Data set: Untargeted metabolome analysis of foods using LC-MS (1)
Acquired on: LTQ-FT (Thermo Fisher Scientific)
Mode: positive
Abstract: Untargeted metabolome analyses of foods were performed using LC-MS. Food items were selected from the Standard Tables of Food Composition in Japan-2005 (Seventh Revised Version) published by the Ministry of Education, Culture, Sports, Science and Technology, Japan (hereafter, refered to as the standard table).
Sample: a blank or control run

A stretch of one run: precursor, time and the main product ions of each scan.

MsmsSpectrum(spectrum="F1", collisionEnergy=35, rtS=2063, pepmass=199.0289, peak_mz=[81.049, 82.895, 94.918, 96.983, 99.988, 101.094, 121.087, 125.104, 127.931, 135.895, 158.007, 163.074, 176.025, 180.883], relInt=[10, 6, 4, 5, 14, 12, 3, 6, 4, 6, 100, 9, 8, 15])

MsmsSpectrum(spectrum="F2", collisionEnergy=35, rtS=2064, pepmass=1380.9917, peak_mz=[476.157, 669.469], relInt=[59, 100])

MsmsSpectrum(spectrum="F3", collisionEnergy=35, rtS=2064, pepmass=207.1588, peak_mz=[88.984, 105.101, 132.965, 145.064, 150.975, 166.154, 186.204, 188.773], relInt=[11, 5, 83, 35, 100, 6, 5, 11])

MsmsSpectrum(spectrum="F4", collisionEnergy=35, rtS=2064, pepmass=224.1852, peak_mz=[177.987, 182.849, 207.060], relInt=[11, 100, 51])

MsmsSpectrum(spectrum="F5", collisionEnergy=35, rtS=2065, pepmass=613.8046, peak_mz=[254.970, 442.371], relInt=[28, 100])

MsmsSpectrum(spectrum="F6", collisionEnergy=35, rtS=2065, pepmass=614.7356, peak_mz=[323.342, 357.014, 500.205, 517.847, 556.158, 561.058, 577.910, 588.763], relInt=[41, 100, 9, 15, 15, 27, 84, 18])

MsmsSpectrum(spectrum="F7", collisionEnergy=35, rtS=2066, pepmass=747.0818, peak_mz=[692.622], relInt=[100])

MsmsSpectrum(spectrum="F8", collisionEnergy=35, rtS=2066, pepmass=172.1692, peak_mz=[130.899, 149.040, 154.067, 155.161], relInt=[100, 20, 37, 23])

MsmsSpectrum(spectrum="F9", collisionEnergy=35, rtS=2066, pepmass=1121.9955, peak_mz=[666.023, 667.119, 745.910, 758.255, 767.209, 778.253, 791.132, 858.255, 878.303, 879.359, 890.064, 990.168, 991.232, 1009.422], relInt=[6, 8, 7, 7, 5, 14, 12, 8, 8, 3, 24, 100, 40, 11])

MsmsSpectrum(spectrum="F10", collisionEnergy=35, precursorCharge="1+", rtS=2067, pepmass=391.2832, peak_mz=[144.901, 147.847, 149.065, 150.013, 166.985, 168.118, 239.219, 260.816, 279.278, 280.036, 350.885, 374.252, 375.247, 383.362], relInt=[9, 13, 100, 67, 41, 29, 7, 15, 14, 27, 5, 27, 12, 11])

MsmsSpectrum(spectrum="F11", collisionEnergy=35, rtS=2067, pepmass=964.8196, peak_mz=[773.632, 946.731], relInt=[100, 94])

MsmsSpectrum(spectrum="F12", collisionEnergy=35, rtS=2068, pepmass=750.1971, peak_mz=[372.344, 567.329, 704.971], relInt=[64, 59, 100])

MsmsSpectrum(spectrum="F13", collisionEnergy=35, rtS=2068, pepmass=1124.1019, peak_mz=[779.464, 1049.256], relInt=[100, 36])

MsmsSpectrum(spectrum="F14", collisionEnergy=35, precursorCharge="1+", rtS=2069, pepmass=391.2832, peak_mz=[149.066, 149.953, 166.952, 257.200, 278.070, 278.892, 279.920, 323.138, 345.741, 347.041, 351.179, 356.349], relInt=[100, 31, 62, 26, 17, 45, 33, 10, 32, 7, 28, 13])

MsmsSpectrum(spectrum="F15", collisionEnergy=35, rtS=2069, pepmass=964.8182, peak_mz=[593.222, 835.633, 912.445, 933.543], relInt=[24, 36, 100, 15])

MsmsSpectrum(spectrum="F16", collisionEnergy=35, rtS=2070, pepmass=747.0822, peak_mz=[482.156, 729.022], relInt=[68, 100])

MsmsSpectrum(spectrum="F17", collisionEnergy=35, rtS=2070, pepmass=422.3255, peak_mz=[212.094, 349.010, 362.031, 377.734, 380.941, 390.981, 404.032, 405.120, 416.209], relInt=[26, 14, 32, 31, 21, 18, 17, 100, 14])

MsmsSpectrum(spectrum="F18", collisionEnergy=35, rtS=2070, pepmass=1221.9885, peak_mz=[433.807, 633.733, 779.253, 866.057, 878.277, 879.149, 890.359, 938.977, 958.225, 978.111, 979.270, 990.126, 990.922, 1090.166, 1107.794], relInt=[4, 3, 4, 5, 22, 8, 16, 3, 6, 20, 3, 36, 11, 100, 4])

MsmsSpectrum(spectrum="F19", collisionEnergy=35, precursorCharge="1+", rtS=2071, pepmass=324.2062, peak_mz=[268.232], relInt=[100])

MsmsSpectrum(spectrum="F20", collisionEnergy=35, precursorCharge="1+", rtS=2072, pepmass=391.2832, peak_mz=[113.895, 149.990, 167.935, 261.166, 280.268, 321.367, 356.027], relInt=[24, 92, 100, 15, 41, 25, 13])

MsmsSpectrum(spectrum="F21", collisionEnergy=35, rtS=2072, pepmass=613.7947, peak_mz=[596.140], relInt=[100])

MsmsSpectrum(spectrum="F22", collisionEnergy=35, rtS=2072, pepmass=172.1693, peak_mz=[112.899, 130.843, 154.101, 155.143], relInt=[5, 100, 39, 11])

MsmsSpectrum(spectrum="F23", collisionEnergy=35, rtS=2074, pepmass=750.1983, peak_mz=[690.181], relInt=[100])

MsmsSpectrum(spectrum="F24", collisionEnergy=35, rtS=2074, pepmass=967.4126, peak_mz=[597.300], relInt=[100])

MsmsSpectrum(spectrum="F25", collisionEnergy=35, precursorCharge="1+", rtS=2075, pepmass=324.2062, peak_mz=[268.245], relInt=[100])

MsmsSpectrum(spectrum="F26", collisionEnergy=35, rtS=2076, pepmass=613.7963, peak_mz=[349.412, 358.985, 472.231, 590.031, 597.167], relInt=[50, 100, 22, 38, 46])

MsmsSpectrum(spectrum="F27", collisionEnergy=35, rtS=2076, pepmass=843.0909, peak_mz=[397.189], relInt=[100])

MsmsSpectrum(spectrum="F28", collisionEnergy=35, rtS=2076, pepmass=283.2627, peak_mz=[88.935, 107.003, 120.868, 132.897, 165.038, 195.021, 209.194, 226.906, 241.066, 247.253, 260.949, 265.197, 265.926, 267.211, 268.262], relInt=[12, 5, 7, 19, 16, 14, 7, 10, 17, 21, 6, 100, 9, 23, 5])

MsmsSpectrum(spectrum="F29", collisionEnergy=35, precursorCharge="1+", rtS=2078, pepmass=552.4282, peak_mz=[215.595, 285.233, 535.292], relInt=[100, 52, 23])

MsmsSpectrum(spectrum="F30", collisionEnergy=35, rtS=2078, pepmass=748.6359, peak_mz=[418.113, 529.254, 662.257, 674.777, 730.556], relInt=[36, 100, 85, 25, 54])
